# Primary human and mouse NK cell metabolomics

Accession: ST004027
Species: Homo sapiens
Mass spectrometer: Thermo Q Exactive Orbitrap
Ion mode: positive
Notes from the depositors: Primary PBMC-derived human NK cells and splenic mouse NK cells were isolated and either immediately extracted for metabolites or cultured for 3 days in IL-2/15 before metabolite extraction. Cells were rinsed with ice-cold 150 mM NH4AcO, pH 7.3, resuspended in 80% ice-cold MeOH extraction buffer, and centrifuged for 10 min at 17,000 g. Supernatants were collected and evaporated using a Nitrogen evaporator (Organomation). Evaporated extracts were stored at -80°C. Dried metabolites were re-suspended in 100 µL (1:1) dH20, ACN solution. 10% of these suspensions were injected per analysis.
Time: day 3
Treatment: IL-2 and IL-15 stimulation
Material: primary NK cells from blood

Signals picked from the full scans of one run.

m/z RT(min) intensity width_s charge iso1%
212.075 2.28 1.2e4 16 - -
190.050 2.28 1.2e4 62 - -
138.066 2.28 1.2e4 13 - -
174.022 2.28 1.1e4 33 - -
143.081 2.33 8.4e4 23 - -
181.108 2.33 3.5e4 23 - -
342.336 2.33 3.2e4 19 - -
131.081 2.33 2.3e4 23 - -
137.071 2.33 1.2e4 23 - -
400.378 2.33 1.1e4 13 - -
172.006 2.33 7.5e3 26 - -
298.096 2.38 9.6e4 23 - -
279.092 2.38 4.9e4 43 1 23
147.055 2.38 2.9e4 13 - -
270.315 2.38 1.3e4 23 - -
224.175 2.38 1.2e4 30 - -
156.065 2.38 1.2e4 16 - -
137.132 2.38 1.1e4 69 - -
367.376 2.38 9.0e3 148 - -
314.179 2.38 8.9e3 98 - -
105.074 2.38 8.9e3 98 - -
180.065 2.38 8.3e3 33 - -
372.346 2.44 3.0e4 16 - -
381.297 2.44 2.3e4 79 - -
176.037 2.44 1.9e4 49 - -
312.362 2.44 1.7e4 16 - -
268.138 2.44 1.1e4 23 - -
183.113 2.44 9.8e3 19 - -
148.042 2.44 8.0e3 30 - -
416.027 2.44 6.5e3 29 - -
332.330 2.49 6.1e4 16 - -
399.026 2.49 5.8e4 20 1 24
89.071 2.49 5.0e4 13 - -
125.071 2.49 4.0e4 43 - -
610.114 2.49 2.3e4 16 - -
96.045 2.49 1.4e4 33 - -
279.158 2.49 1.1e4 162 - -
359.315 2.49 1.1e4 33 - -
205.155 2.49 9.3e3 16 - -
127.050 2.49 8.9e3 63 - -
79.022 2.55 8.2e4 101 - -
123.049 2.55 4.0e4 17 - -
112.116 2.55 3.4e4 95 - -
318.938 2.55 1.1e4 20 - -
227.164 2.55 9.8e3 98 - -
262.143 2.55 6.3e3 20 - -
146.060 2.60 3.1e4 17 - -
79.042 2.60 1.8e4 13 - -
402.357 2.60 1.0e4 23 - -
83.061 2.66 1.0e5 20 - -
304.299 2.66 8.8e4 20 1 24
103.956 2.66 7.9e4 14 - -
131.962 2.66 3.8e4 14 - -
123.063 2.66 3.7e4 13 - -
80.050 2.66 1.8e4 20 - -
119.060 2.66 1.7e4 13 - -
133.960 2.66 1.5e4 14 - -
144.077 2.66 1.5e4 20 - -
244.263 2.66 1.5e4 30 - -
274.164 2.66 8.8e3 56 - -
110.072 2.66 7.8e3 33 - -
121.966 2.72 6.1e4 14 - -
97.040 2.72 4.1e4 17 - -
123.964 2.72 3.2e4 14 - -
105.954 2.72 2.8e4 20 - -
115.050 2.72 1.7e4 33 - -
168.090 2.72 1.2e4 20 - -
139.098 2.72 1.2e4 23 - -
110.097 2.72 1.1e4 108 - -
87.056 2.72 1.0e4 37 - -
87.044 2.72 7.5e3 56 - -
159.076 2.77 2.0e4 20 - -
261.121 2.77 1.4e4 132 - -
353.265 2.77 1.4e4 86 - -
250.093 2.77 1.4e4 17 - -
253.190 2.77 1.0e4 30 - -
310.068 2.77 9.2e3 30 - -
544.161 2.77 5.9e3 26 - -
286.274 2.77 5.7e3 23 - -
134.058 2.82 3.1e4 20 - -
129.066 2.82 2.9e4 26 - -
111.092 2.82 2.0e4 17 - -
126.066 2.82 1.6e4 36 - -
139.086 2.82 7.7e3 46 - -
210.185 2.82 7.0e3 66 - -
396.915 2.82 5.9e3 46 - -
292.035 2.88 2.2e4 63 - -
188.128 2.88 1.3e4 16 - -
238.216 2.88 1.2e4 53 - -
148.097 2.88 1.1e4 23 - -
139.018 2.88 9.8e3 53 - -
140.082 2.88 8.2e3 13 - -
247.166 2.88 7.9e3 40 - -
171.102 2.88 7.8e3 13 - -
170.065 2.88 5.9e3 40 - -
139.050 2.94 9.3e4 33 1 10
134.081 2.94 4.3e4 23 - -
113.071 2.94 4.1e4 26 - -
106.087 2.94 3.1e4 26 - -
232.154 2.94 2.2e4 43 - -
